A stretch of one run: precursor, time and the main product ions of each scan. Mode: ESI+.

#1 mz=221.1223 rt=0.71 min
98.9736[16]
119.0577[25]
131.0609[39]
132.0676[100]
133.0743[64]
145.0772[9]
157.0728[8]
159.0551[9]
159.0930[18]
169.0792[32]
170.0854[17]
175.0867[89]
175.1189[9]
176.0907[20]
178.1057[8]
183.0920[8]
185.1070[37]
203.1185[49]

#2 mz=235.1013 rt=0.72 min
98.9739[7]
119.0618[8]
131.0614[14]
132.0670[20]
132.9574[12]
133.0753[13]
145.0776[16]
156.0690[35]
157.0749[70]
158.0823[22]
169.0753[27]
170.0784[10]
171.0914[100]
172.0965[10]
199.0873[39]
200.0887[6]
217.0988[66]
218.1029[8]

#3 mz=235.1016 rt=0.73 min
98.9726[8]
119.0573[10]
131.0598[14]
132.0671[14]
132.9591[5]
133.0710[15]
145.0741[7]
156.0681[34]
157.0757[57]
158.0826[25]
159.0886[5]
169.0762[26]
171.0913[100]
172.0958[13]
199.0886[37]
200.0878[6]
217.0976[66]
218.1004[6]

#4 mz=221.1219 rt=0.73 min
98.9719[21]
119.0610[44]
131.0590[88]
132.0690[54]
133.0736[48]
145.0780[26]
146.0851[21]
157.0440[20]
158.0836[20]
159.0565[18]
159.0874[19]
169.0756[26]
170.0821[17]
175.0872[87]
183.0934[27]
185.1062[100]
201.1013[19]
203.1180[70]

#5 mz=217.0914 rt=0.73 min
98.9739[26]
114.9461[25]
119.0557[17]
131.0602[15]
131.9494[17]
132.9566[100]
142.9526[31]
145.0750[31]
149.9561[13]
156.0676[29]
157.0772[42]
158.0824[21]
169.0768[55]
171.0905[94]
172.1000[17]
173.9617[12]
199.0877[15]
201.0998[22]

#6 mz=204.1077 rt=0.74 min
102.9949[11]
119.0583[21]
120.0584[9]
121.0017[14]
131.0594[19]
132.0648[20]
133.0755[19]
145.0072[13]
145.0756[24]
147.0542[16]
147.0900[11]
157.0763[31]
159.0920[100]
160.0970[18]
161.0706[21]
163.0164[26]
185.0736[13]
187.0859[10]

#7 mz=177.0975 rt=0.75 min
92.0476[7]
98.9722[9]
119.0148[5]
119.0592[10]
127.0629[3]
131.0584[42]
132.0669[23]
133.0759[8]
139.0032[3]
145.0754[72]
146.0805[7]
149.0394[3]
158.0855[11]
159.0917[100]
160.0954[14]
175.0889[14]
175.1241[4]
177.1010[23]

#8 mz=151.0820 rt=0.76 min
56.0388[5]
68.9101[4]
92.0472[44]
93.0513[5]
98.9740[6]
107.0069[4]
108.0682[14]
109.0749[100]
110.0764[7]
130.0255[4]
131.0605[5]
132.9557[10]
133.0730[22]
134.0768[10]
134.0978[5]
135.0949[5]
142.9510[5]
149.0984[8]

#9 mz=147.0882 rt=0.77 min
104.0488[3]
119.0598[12]
131.0605[45]
132.0685[100]
133.0704[7]
147.0922[52]

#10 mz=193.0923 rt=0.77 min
104.0479[11]
105.0558[2]
119.0619[2]
131.0599[100]
132.0650[13]
133.0747[3]
145.0757[4]
157.0771[5]
158.0831[10]
173.0708[4]
173.1071[31]
174.1099[8]

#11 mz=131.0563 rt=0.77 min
71.0228[4]
76.8913[6]
92.0471[6]
104.0480[33]
105.0452[6]
106.0627[6]
118.0514[7]
125.1047[7]
131.0589[100]

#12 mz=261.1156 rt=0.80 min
98.9736[28]
131.0594[28]
132.0650[16]
145.0742[20]
147.0890[27]
158.9969[10]
183.0940[11]
184.1025[12]
187.1239[11]
189.1029[39]
197.1050[19]
199.1238[10]
215.1185[100]
216.1211[11]
217.1378[10]
225.1010[25]
243.1133[47]
244.1087[12]

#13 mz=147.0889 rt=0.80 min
104.0489[3]
119.0599[12]
131.0608[51]
132.0687[100]
133.0712[9]
147.0923[48]

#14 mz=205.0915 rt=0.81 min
85.0857[5]
92.0484[9]
119.0590[21]
131.0635[5]
132.0671[11]
134.1117[5]
145.0095[8]
145.0749[100]
145.1081[8]
146.0807[22]
147.0566[24]
159.0936[14]
163.0173[13]
169.0738[12]
171.0906[13]
173.1073[7]
187.0876[15]
189.1053[9]

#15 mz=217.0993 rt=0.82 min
98.9722[75]
109.0670[30]
112.0726[31]
114.9498[100]
119.0552[46]
132.9585[77]
138.9680[28]
140.0367[39]
142.9522[28]
150.9737[27]
157.0739[37]
159.0877[32]
161.0701[29]
172.1070[30]
175.0571[30]
197.0400[29]
198.0014[27]
201.1006[38]

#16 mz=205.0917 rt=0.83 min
94.8570[7]
99.8882[8]
131.0598[31]
133.0750[6]
145.0060[11]
145.0752[100]
146.0815[17]
147.0553[11]
147.0775[11]
147.0963[6]
162.0019[7]
169.0732[7]
170.0263[7]
171.0900[8]
173.1073[12]
175.0966[7]
187.0892[9]
203.1127[9]

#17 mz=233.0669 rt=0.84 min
119.0593[17]
131.0603[34]
132.0676[21]
132.9581[7]
146.0833[8]
150.9668[6]
156.0682[32]
157.0739[15]
158.9353[7]
161.1034[17]
169.0768[19]
171.0919[100]
172.0968[13]
173.1062[15]
175.0870[48]
199.0868[63]
217.0973[31]
218.0981[7]

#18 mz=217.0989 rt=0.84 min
75.8728[16]
98.9738[56]
112.0852[20]
114.9473[34]
119.0587[27]
122.0319[20]
126.0450[15]
131.9557[37]
132.0669[19]
132.9565[100]
135.0205[16]
135.8954[15]
142.9521[47]
150.9709[21]
155.9866[16]
156.0668[16]
171.0975[26]
173.9559[16]

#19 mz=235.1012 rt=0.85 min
119.0603[5]
131.0593[26]
132.0668[14]
156.0678[22]
157.0750[16]
158.0858[6]
161.1082[4]
169.0756[25]
170.0818[6]
171.0912[100]
172.0956[15]
173.1068[13]
175.0865[77]
176.0884[8]
199.0872[65]
200.0909[8]
217.0973[33]
218.1062[3]

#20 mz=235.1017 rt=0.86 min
119.0597[3]
131.0600[32]
132.0675[23]
133.0724[3]
145.0749[4]
156.0686[14]
157.0753[21]
158.0818[9]
169.0756[29]
171.0920[100]
172.0951[10]
173.1056[11]
175.0870[77]
176.0882[6]
189.1022[5]
199.0866[48]
200.0907[6]
217.0976[23]

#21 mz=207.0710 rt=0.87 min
104.0474[9]
119.0569[3]
131.0599[100]
132.0628[15]
145.0752[19]
146.0767[3]
171.0902[2]
189.1041[2]

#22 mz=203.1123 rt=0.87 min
106.0650[6]
131.0650[4]
132.0674[12]
133.0760[6]
145.0085[8]
145.0752[25]
146.0746[6]
147.0602[4]
156.0702[9]
157.0747[14]
159.0840[6]
161.0351[5]
163.0175[6]
173.1068[100]
173.1736[4]
174.1101[15]
185.1034[4]
188.0887[4]

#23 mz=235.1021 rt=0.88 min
119.0585[4]
131.0599[45]
132.0672[33]
133.0745[8]
145.0752[5]
156.0674[22]
157.0756[16]
158.0837[10]
169.0758[28]
171.0919[100]
172.0956[10]
173.1070[13]
175.0870[74]
176.0908[8]
189.1025[12]
199.0868[60]
200.0906[5]
217.0985[24]

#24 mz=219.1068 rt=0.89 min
119.0599[34]
120.0627[9]
131.0585[43]
132.0672[51]
133.0750[33]
145.0763[64]
146.0801[21]
157.0757[17]
158.0829[39]
159.0921[13]
169.0746[18]
173.1067[100]
174.1118[23]
175.0909[22]
185.1096[11]
201.1031[55]
202.1061[11]
203.1155[16]

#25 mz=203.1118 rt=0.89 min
60.8903[8]
87.8632[9]
128.0579[8]
131.0590[21]
132.0719[19]
133.0762[27]
145.0074[43]
145.0754[18]
147.0935[11]
156.0688[19]
157.0757[33]
158.0826[31]
159.0915[14]
163.0204[10]
173.1069[100]
174.1105[19]
184.0902[8]
185.0713[19]

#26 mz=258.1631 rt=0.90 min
96.0860[9]
98.9742[49]
114.9470[15]
116.9858[22]
123.1162[100]
124.1210[10]
125.1291[11]
131.9502[14]
132.9557[34]
140.1435[13]
142.9499[15]
150.9673[18]
158.9961[13]
173.9618[25]
183.0825[10]
197.9986[10]
242.1464[10]
246.1203[10]

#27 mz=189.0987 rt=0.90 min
104.0484[8]
119.0597[8]
131.0606[100]
132.0679[65]
133.0708[5]
145.0765[49]
146.0819[10]
156.0686[7]
171.0919[8]
173.1074[2]

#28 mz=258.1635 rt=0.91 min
98.9716[100]
111.0496[18]
116.1040[14]
117.0466[16]
123.1166[60]
129.0026[14]
130.0142[13]
130.0822[13]
132.9536[20]
140.1426[13]
142.9583[24]
145.0725[13]
175.0229[12]
195.0325[16]
225.0409[14]
228.8816[13]
239.1725[13]
240.0128[13]

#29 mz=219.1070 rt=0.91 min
98.9765[48]
119.0621[42]
131.0570[58]
132.0663[92]
133.0730[34]
145.0746[86]
157.0753[66]
158.0833[60]
159.0902[64]
169.0746[27]
171.0880[39]
172.0970[50]
173.1060[95]
183.0910[54]
185.0714[43]
189.1035[48]
201.1036[100]
202.1024[40]

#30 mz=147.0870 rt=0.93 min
62.8897[4]
74.8834[3]
88.9046[3]
89.0434[3]
92.0491[4]
104.0448[4]
111.9210[3]
119.0590[24]
120.0669[3]
128.1164[5]
131.0599[47]
132.0677[100]
133.0717[12]
145.0735[11]
145.0900[7]

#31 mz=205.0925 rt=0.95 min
131.0601[15]
132.0681[25]
133.0729[3]
145.0753[3]
159.0926[100]
160.0950[10]
187.0878[52]
188.0904[7]

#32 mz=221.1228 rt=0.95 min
119.0579[20]
131.0601[61]
132.0681[89]
133.0754[23]
144.0671[18]
145.0763[67]
156.0678[27]
157.0767[33]
158.0831[26]
169.0766[37]
170.0823[28]
171.0919[19]
172.0990[33]
173.1068[100]
175.0851[36]
183.0915[23]
185.1075[65]
203.1176[56]

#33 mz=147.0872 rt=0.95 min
68.0248[4]
92.0471[7]
92.0585[4]
101.0722[4]
104.0539[6]
119.0593[35]
120.0636[7]
121.0278[3]
121.0606[4]
128.0466[4]
130.0663[4]
131.0597[54]
132.0263[4]
132.0681[100]
133.0702[11]
142.8558[4]
145.0756[9]
145.1012[4]

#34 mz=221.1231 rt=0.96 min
131.0593[82]
132.0671[89]
133.0739[14]
144.0665[18]
145.0758[85]
146.0790[13]
156.0669[20]
157.0759[23]
158.0821[33]
169.0768[42]
170.0828[26]
171.0913[15]
172.0989[43]
173.1069[100]
175.0869[41]
183.0930[17]
185.1078[53]
203.1183[39]

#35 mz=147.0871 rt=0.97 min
52.9298[4]
61.9752[3]
92.0489[7]
98.1172[3]
115.0116[3]
118.0600[4]
118.9476[3]
119.0601[12]
119.1028[4]
120.0595[4]
130.1435[3]
131.0595[40]
132.0671[100]
133.0707[10]
134.0748[4]
134.9697[3]
145.0786[9]
147.0904[42]

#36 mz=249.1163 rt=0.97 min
100.9903[7]
115.0777[7]
119.0595[9]
131.0598[10]
132.0639[13]
133.0752[14]
169.0770[16]
170.0816[20]
171.0941[24]
183.0921[16]
185.1072[100]
186.1097[19]
191.0814[8]
198.0770[8]
213.1032[20]
229.1322[9]
231.1158[47]
232.1158[16]

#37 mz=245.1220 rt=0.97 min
96.0519[24]
119.0572[24]
131.0619[40]
132.0671[56]
133.0739[43]
145.0771[66]
153.0819[18]
157.0756[20]
159.0567[31]
170.0719[20]
183.0945[87]
199.1244[30]
201.1036[38]
215.1238[18]
227.1177[100]
228.1206[22]
229.1287[23]
243.1161[47]

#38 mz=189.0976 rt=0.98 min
104.0482[7]
119.0597[7]
131.0600[100]
132.0675[62]
133.0709[5]
145.0755[47]
146.0824[11]
156.0677[6]
157.0749[6]
158.0825[6]
159.0914[13]
160.0968[4]
171.0909[10]
173.1064[16]
187.0859[3]

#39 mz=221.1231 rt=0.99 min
119.0606[19]
131.0591[70]
132.0670[100]
144.0701[23]
145.0755[78]
146.0796[24]
157.0756[28]
159.0910[34]
161.0679[28]
169.0747[20]
170.0824[48]
171.0913[42]
172.0989[30]
173.1076[94]
174.0781[17]
175.0859[29]
185.1069[81]
203.1189[52]

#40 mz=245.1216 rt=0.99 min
95.0472[15]
112.9940[15]
119.0777[14]
131.0593[71]
132.0683[85]
145.0084[23]
145.0767[14]
146.0821[19]
159.0865[20]
173.0769[14]
183.0938[45]
197.1097[17]
199.1232[32]
203.1098[14]
215.1186[14]
227.1175[100]
229.1232[18]
243.1094[24]

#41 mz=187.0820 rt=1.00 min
104.0487[5]
119.0594[17]
131.0598[100]
132.0674[59]
133.0717[5]
145.0755[39]
146.0828[8]
147.0860[2]
156.0672[5]
159.0913[20]
160.0928[4]
163.0202[2]
171.0927[11]
172.0937[2]

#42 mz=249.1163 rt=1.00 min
119.0633[18]
131.0649[10]
136.0580[11]
145.0716[13]
156.0665[16]
159.1024[8]
169.0764[17]
170.0827[49]
171.0922[30]
172.0934[10]
173.0701[14]
174.0718[8]
183.0906[8]
185.1076[100]
186.1098[15]
198.0788[14]
213.1037[48]
231.1141[38]

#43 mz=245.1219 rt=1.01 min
101.0031[28]
119.0560[29]
131.0602[30]
132.0669[61]
133.0755[57]
137.0267[22]
145.0786[30]
159.0339[20]
175.1255[23]
183.0907[46]
184.0953[32]
185.1045[35]
199.1231[60]
201.1111[22]
227.1168[100]
228.1217[24]
229.1321[26]
243.1052[44]

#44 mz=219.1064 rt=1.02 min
98.9738[7]
119.0588[31]
120.0625[6]
131.0599[15]
132.0675[18]
133.0748[9]
143.0595[5]
145.0742[18]
157.0746[9]
158.0800[10]
159.0912[100]
160.0935[14]
161.0695[15]
169.0770[6]
170.0844[7]
173.1064[17]
185.1080[8]
201.1021[21]

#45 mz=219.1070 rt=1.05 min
98.9761[26]
119.0617[41]
131.0603[23]
132.0684[29]
133.0717[29]
142.1105[12]
145.0775[23]
149.0807[13]
158.0858[21]
159.0917[100]
160.0923[31]
161.1041[14]
171.0889[15]
173.1076[24]
175.0867[22]
183.0892[17]
201.1039[45]
217.1299[25]

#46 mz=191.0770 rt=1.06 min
104.0479[18]
119.0607[8]
131.0600[100]
132.0671[40]
133.0704[6]
145.0759[44]
146.0789[5]
157.0718[4]
158.0835[5]
171.0918[3]
173.1080[6]
174.1114[3]
189.1029[11]

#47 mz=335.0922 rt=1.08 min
112.9886[27]
115.0041[12]
131.0025[12]
133.0164[22]
143.0378[93]
144.0410[15]
155.0023[11]
159.0140[15]
161.0493[100]
179.0615[36]
185.0521[12]
187.0049[12]
187.0258[26]
189.0829[17]
205.0393[43]
223.0504[17]
244.0666[13]
277.0985[21]

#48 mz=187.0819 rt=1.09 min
55.9540[4]
119.0610[30]
126.0898[4]
128.9507[4]
131.0600[100]
132.0672[90]
133.0740[6]
144.0755[6]
145.0037[11]
145.0761[36]
146.0749[12]
156.0685[23]
157.0712[7]
159.0466[4]
159.0905[25]
160.0920[4]
169.0785[9]
171.0915[43]

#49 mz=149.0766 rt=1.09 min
52.9689[11]
76.9018[14]
89.8918[9]
103.0348[31]
104.0479[14]
104.0672[11]
104.9067[6]
115.0693[9]
118.0579[9]
119.0567[24]
131.0604[47]
132.0673[100]
132.8320[7]
133.0693[47]
133.9759[7]
143.9896[10]
147.0917[54]

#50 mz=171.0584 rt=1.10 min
74.9851[19]
93.0567[22]
95.0559[16]
120.0259[23]
120.0760[16]
130.1141[20]
131.0609[100]
132.0668[96]
137.0223[17]
137.0968[15]
139.9828[17]
141.0270[17]
144.0692[16]
145.0799[33]
151.1250[22]
156.0787[19]
157.0778[21]
169.0787[29]

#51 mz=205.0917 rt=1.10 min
119.0595[17]
131.0600[22]
132.0676[15]
133.0754[8]
145.0762[40]
146.0797[6]
156.0703[6]
157.0773[6]
159.0925[100]
160.0950[8]
169.0759[9]
183.0915[16]
185.1076[62]
186.1091[15]
187.0870[55]
188.0890[5]
203.1183[22]
205.0957[7]

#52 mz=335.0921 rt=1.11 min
114.9883[12]
115.0070[31]
116.9637[17]
129.0186[21]
133.0169[16]
143.0365[100]
160.0121[17]
161.0484[50]
176.0160[15]
177.0193[23]
185.0432[15]
185.0794[20]
187.0290[47]
189.0419[14]
205.0428[32]
205.0670[23]
223.0506[29]
245.1295[13]

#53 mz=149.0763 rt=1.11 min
88.9928[7]
92.0447[6]
103.0433[11]
104.0491[8]
119.0598[13]
130.9698[8]
131.0609[50]
131.1402[7]
131.9215[6]
132.0669[100]
133.0682[7]
147.0919[60]

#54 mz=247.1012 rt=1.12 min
119.0597[100]
120.0618[6]
131.0597[9]
132.0675[25]
133.0753[8]
145.0761[12]
157.0740[5]
161.0458[6]
169.0763[6]
171.0913[13]
185.1067[31]
187.1236[8]
189.1031[45]
190.1041[6]
213.1022[24]
227.1175[6]
231.1144[15]
245.1307[7]

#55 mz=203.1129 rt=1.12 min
118.0532[11]
119.0593[39]
131.0619[29]
132.0670[22]
133.0754[100]
134.0790[20]
144.0694[8]
145.0755[19]
146.0816[9]
159.0908[42]
169.0770[16]
170.0848[13]
174.1028[27]
183.0912[11]
185.1078[70]
186.1096[8]
187.0895[21]
187.1220[21]

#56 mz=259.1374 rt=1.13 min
98.9748[81]
116.9834[31]
131.0599[36]
132.0656[31]
133.0788[69]
145.0756[68]
171.0918[44]
172.1010[29]
182.0841[34]
185.1059[41]
203.1177[38]
213.1436[40]
215.1200[43]
217.1010[46]
225.1048[31]
241.1335[100]
242.1347[57]
243.1157[43]

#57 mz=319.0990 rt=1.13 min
114.9690[5]
114.9968[5]
116.9619[7]
127.0639[6]
143.0388[7]
147.0327[5]
159.9805[6]
161.0493[15]
165.0254[5]
171.0624[100]
172.0678[17]
189.0692[6]
191.0266[5]
191.0579[7]
205.0337[10]
207.0508[5]
226.1133[5]
260.0259[8]

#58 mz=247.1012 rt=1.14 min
119.0599[100]
129.0206[11]
129.0447[14]
131.0586[10]
132.0657[33]
161.0484[21]
171.0911[12]
175.0872[11]
179.0670[11]
183.0975[12]
185.1054[30]
189.1016[26]
201.1018[15]
213.1031[30]
227.1222[17]
229.0972[14]
231.1098[12]
245.1293[27]

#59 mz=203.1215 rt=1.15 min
92.0467[10]
106.0655[4]
118.0529[11]
119.0594[24]
120.0604[4]
131.0613[20]
132.0679[15]
133.0757[100]
134.0801[10]
145.0759[11]
147.0887[8]
158.0737[3]
159.0906[23]
160.0897[6]
174.1019[13]
185.1053[11]
186.1064[3]
187.0847[9]

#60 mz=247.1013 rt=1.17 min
119.0590[6]
131.0597[19]
132.0676[16]
133.0724[6]
159.0925[100]
160.0937[12]
169.0751[5]
171.0916[20]
177.1020[77]
178.1035[4]
183.0910[4]
185.1086[18]
201.1026[25]
213.1025[22]
227.1194[7]
229.1337[7]
231.1127[24]
245.1308[5]

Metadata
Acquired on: impact
Sample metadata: method: injection 10 uL; material: sea spray aerosol; extract: aerosol headspace collection
Dataset: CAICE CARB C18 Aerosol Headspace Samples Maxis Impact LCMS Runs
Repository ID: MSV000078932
